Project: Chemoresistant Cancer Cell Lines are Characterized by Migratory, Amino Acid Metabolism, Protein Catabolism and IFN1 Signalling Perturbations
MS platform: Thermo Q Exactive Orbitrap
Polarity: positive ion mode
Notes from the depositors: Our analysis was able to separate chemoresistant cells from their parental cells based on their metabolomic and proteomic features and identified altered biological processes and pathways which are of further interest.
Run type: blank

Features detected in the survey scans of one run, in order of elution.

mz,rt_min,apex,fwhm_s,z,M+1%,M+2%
203.0069,22.69,1.3e5,68,-,-,-
163.9879,22.69,1.0e5,46,-,-,-
252.1442,22.69,8.4e4,9,-,-,-
601.4072,22.69,5.9e4,9,-,-,-
97.9915,22.70,7.8e5,8,-,-,-
204.1229,22.70,1.1e5,19,-,-,-
165.0547,22.70,7.4e4,23,-,-,-
97.9915,22.75,8.1e5,5,-,-,-
343.1449,22.75,8.0e4,14,-,-,-
144.9584,22.77,2.7e5,12,-,-,-
160.0967,22.77,9.5e4,8,-,-,-
140.9969,22.77,9.2e4,38,-,-,-
162.9132,22.77,9.2e4,22,-,-,-
154.0865,22.77,8.0e4,12,-,-,-
219.8989,22.77,7.7e4,7,-,-,-
193.9880,22.77,7.1e4,22,-,-,-
145.8681,22.78,7.3e4,12,-,-,-
319.8979,22.78,7.1e4,17,-,-,-
86.0964,22.80,8.2e4,56,-,-,-
192.1388,22.80,7.1e4,13,-,-,-
160.1810,22.80,6.2e4,9,-,-,-
144.9275,22.82,8.6e4,11,-,-,-
138.0548,22.83,9.8e4,35,-,-,-
249.1574,22.83,9.5e4,10,-,-,-
229.1545,22.83,9.2e4,11,-,-,-
97.9915,22.85,7.1e5,5,-,-,-
432.2802,22.85,9.4e4,11,-,-,-
212.0143,22.85,9.3e4,27,-,-,-
212.0560,22.85,8.1e4,10,-,-,-
164.0921,22.85,7.5e4,16,-,-,-
330.1230,22.85,6.4e4,8,-,-,-
130.1590,22.85,6.2e4,17,-,-,-
158.0815,22.86,1.1e5,15,-,-,-
166.0498,22.86,1.1e5,39,-,-,-
176.0916,22.86,1.0e5,43,-,-,-
616.4277,22.86,9.0e4,20,-,-,-
120.0654,22.86,6.8e4,22,-,-,-
213.1109,22.86,6.6e4,9,-,-,-
227.6769,22.88,9.7e4,8,-,-,-
95.0397,22.88,5.7e4,10,-,-,-
175.9898,22.89,8.6e4,6,-,-,-
105.9574,22.89,8.0e4,7,-,-,-
129.0659,22.89,7.9e4,9,-,-,-
147.0649,22.89,7.6e4,11,-,-,-
189.1126,22.89,5.7e4,14,-,-,-
164.9120,22.89,5.4e4,14,-,-,-
116.0021,22.91,5.9e4,21,-,-,-
141.9657,22.91,5.7e4,20,-,-,-
100.1122,22.93,1.6e5,9,-,-,-
213.1130,22.93,7.5e4,9,-,-,-
167.1062,22.93,6.8e4,15,-,-,-
203.9214,22.93,6.4e4,9,-,-,-
212.1730,22.94,8.8e4,13,-,-,-
100.0758,22.94,6.3e4,22,-,-,-
103.9504,22.96,7.3e4,8,-,-,-
226.8882,22.96,6.6e4,8,-,-,-
146.9644,22.97,1.3e5,8,-,-,-
141.0506,22.97,1.1e5,39,-,-,-
324.8258,22.97,1.0e5,19,-,-,-
180.0445,22.97,9.3e4,22,-,-,-
155.1066,22.97,7.5e4,25,-,-,-
133.1052,22.97,6.9e4,5,-,-,-
97.9915,22.99,7.0e5,8,-,-,-
145.0008,22.99,3.7e5,13,-,-,-
146.9573,22.99,2.0e5,9,-,-,-
212.0562,22.99,1.8e5,6,-,-,-
147.0002,22.99,1.7e5,47,-,-,-
212.1285,22.99,1.6e5,20,-,-,-
212.0133,22.99,1.0e5,14,-,-,-
153.8595,22.99,9.1e4,21,-,-,-
183.1020,22.99,8.7e4,12,-,-,-
213.9109,22.99,7.9e4,9,-,-,-
134.0812,22.99,7.7e4,19,-,-,-
373.2584,22.99,7.0e4,7,-,-,-
200.8907,22.99,6.8e4,9,-,-,-
138.0548,23.00,1.0e5,13,-,-,-
300.8923,23.00,1.0e5,8,-,-,-
192.1389,23.00,8.8e4,7,-,-,-
144.0657,23.00,8.0e4,7,-,-,-
111.0555,23.02,8.6e4,37,-,-,-
144.9635,23.04,6.5e5,21,-,-,-
146.9612,23.04,2.9e5,20,-,-,-
212.0620,23.04,2.8e5,28,-,-,-
147.0026,23.04,2.4e5,21,-,-,-
212.1339,23.04,1.9e5,11,-,-,-
177.0913,23.04,1.2e5,19,-,-,-
124.0969,23.04,9.8e4,44,-,-,-
158.1652,23.04,9.1e4,7,-,-,-
161.9502,23.04,6.5e4,20,-,-,-
250.1880,23.05,1.0e5,45,-,-,-
156.1021,23.05,5.9e4,10,-,-,-
90.0914,23.07,2.4e5,151,-,-,-
111.0442,23.07,7.8e4,22,-,-,-
203.0530,23.08,1.4e5,10,-,-,-
147.0763,23.08,9.2e4,10,-,-,-
186.9122,23.10,1.0e5,6,-,-,-
130.1591,23.10,9.8e4,11,-,-,-
142.0861,23.10,7.4e4,9,-,-,-
340.7818,23.12,1.0e5,6,-,-,-
252.1440,23.12,6.3e4,9,-,-,-
